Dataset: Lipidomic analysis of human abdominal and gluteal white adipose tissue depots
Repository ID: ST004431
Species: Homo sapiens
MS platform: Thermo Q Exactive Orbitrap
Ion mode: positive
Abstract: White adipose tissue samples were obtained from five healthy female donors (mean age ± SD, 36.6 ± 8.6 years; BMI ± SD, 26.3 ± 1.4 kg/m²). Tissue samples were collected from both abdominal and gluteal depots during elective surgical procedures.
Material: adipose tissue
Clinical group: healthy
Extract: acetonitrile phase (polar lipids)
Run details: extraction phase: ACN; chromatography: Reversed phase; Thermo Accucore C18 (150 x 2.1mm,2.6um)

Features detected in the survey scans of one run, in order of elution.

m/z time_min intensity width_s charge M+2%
766.537 11.41 7.6e5 13 1 -
818.606 11.45 1.1e6 13 1 -
714.545 11.45 1.0e6 13 1 -
782.603 11.45 6.7e5 19 1 -
786.602 11.50 2.4e8 16 1 13
808.583 11.50 4.4e7 13 1 -
718.540 11.50 1.0e7 13 1 12
876.571 11.50 4.6e6 13 1 15
757.624 11.50 3.8e6 16 1 11
738.544 11.50 3.1e6 11 1 -
824.558 11.50 2.3e6 13 1 22
796.077 11.50 1.5e6 13 - -
740.522 11.50 1.5e6 13 1 -
893.562 11.50 1.1e6 13 1 12
768.556 11.54 3.2e7 11 1 14
790.535 11.54 4.3e6 11 1 14
809.084 11.54 2.1e6 13 1 -
812.518 11.54 1.5e6 13 1 -
797.590 11.54 7.4e5 13 2 -
748.587 11.59 2.8e6 19 1 12
752.561 11.72 2.9e6 13 1 11
714.546 11.76 7.8e5 13 - -
744.557 11.81 1.6e7 11 1 12
776.560 11.81 3.3e6 13 1 -
766.538 11.81 2.6e6 11 1 -
848.273 11.81 1.9e6 13 1 65
788.519 11.81 9.3e5 13 1 -
812.617 11.85 7.3e6 19 1 14
834.599 11.85 7.9e5 19 1 -
794.606 11.90 1.1e7 16 1 -
766.573 11.90 6.6e6 19 1 -
816.590 11.90 1.1e6 19 1 -
684.205 11.94 1.2e8 11 1 51
744.591 11.94 5.2e7 19 1 -
537.536 11.94 9.6e6 13 1 7
559.518 11.94 5.5e6 13 1 7
582.594 11.94 1.8e6 16 1 -
712.235 11.94 7.5e5 11 1 48
774.601 11.99 4.2e6 19 1 14
718.576 12.03 1.8e7 21 1 -
740.558 12.03 1.9e6 24 - -
772.620 12.08 5.7e6 24 1 9
728.560 12.12 5.2e6 13 1 12
1146.329 12.12 4.1e6 14 1 105
770.572 12.12 1.4e6 13 1 -
750.542 12.12 9.9e5 13 1 -
741.562 12.17 8.5e5 24 - -
752.560 12.21 3.8e7 13 1 13
770.607 12.21 1.5e7 19 1 -
702.545 12.21 1.5e7 13 1 11
746.606 12.21 1.3e7 21 1 10
774.542 12.21 6.6e6 13 1 11
792.589 12.21 3.2e6 13 1 -
724.527 12.21 2.6e6 13 1 -
796.524 12.21 2.4e6 13 1 -
679.433 12.21 2.2e6 11 1 -
589.482 12.21 2.0e6 11 1 -
778.576 12.21 1.8e6 13 1 -
864.511 12.21 7.1e5 13 1 -
818.597 12.21 6.9e5 22 1 -
724.491 12.21 6.6e5 11 1 -
796.622 12.26 2.7e6 32 1 18
563.466 12.26 9.8e5 11 1 -
800.617 12.26 8.8e5 19 1 15
838.633 12.26 8.1e5 16 1 -
758.607 12.30 9.0e5 43 1 -
720.589 12.35 3.2e6 40 1 11
436.343 12.35 1.2e6 385 - -
636.558 12.35 1.1e6 13 1 -
641.513 12.35 1.1e6 13 1 -
624.238 12.48 7.9e6 14 1 40
615.497 12.48 1.7e6 13 1 -
610.542 12.48 1.5e6 13 1 -
814.633 12.48 1.4e6 51 1 18
728.560 12.52 1.4e7 14 1 12
750.542 12.52 2.7e6 14 1 -
786.656 12.52 1.1e6 16 - -
772.523 12.52 1.1e6 14 1 -
811.669 12.57 1.0e7 19 1 15
833.652 12.57 1.1e6 19 1 16
788.618 12.70 6.3e7 19 1 14
810.599 12.70 6.4e6 19 1 -
942.696 12.70 1.4e6 13 1 22
878.587 12.70 7.6e5 19 1 15
762.602 12.84 5.5e6 22 1 12
754.577 12.84 1.9e6 16 1 -
922.293 12.88 1.5e6 11 1 78
759.639 12.93 9.4e6 16 1 12
781.621 12.93 1.2e6 13 1 10
785.588 12.93 8.8e5 19 - -
785.654 12.97 1.6e7 22 1 13
746.572 12.97 1.0e7 13 1 12
807.636 12.97 2.2e6 16 1 12
768.553 12.97 1.9e6 13 1 10
790.535 12.97 7.8e5 13 1 -
758.224 13.16 1.1e8 13 1 61
548.505 13.16 5.1e6 13 1 7
569.434 13.16 3.4e6 13 1 9
553.460 13.16 1.0e6 16 1 -
780.590 13.16 9.4e5 13 1 -
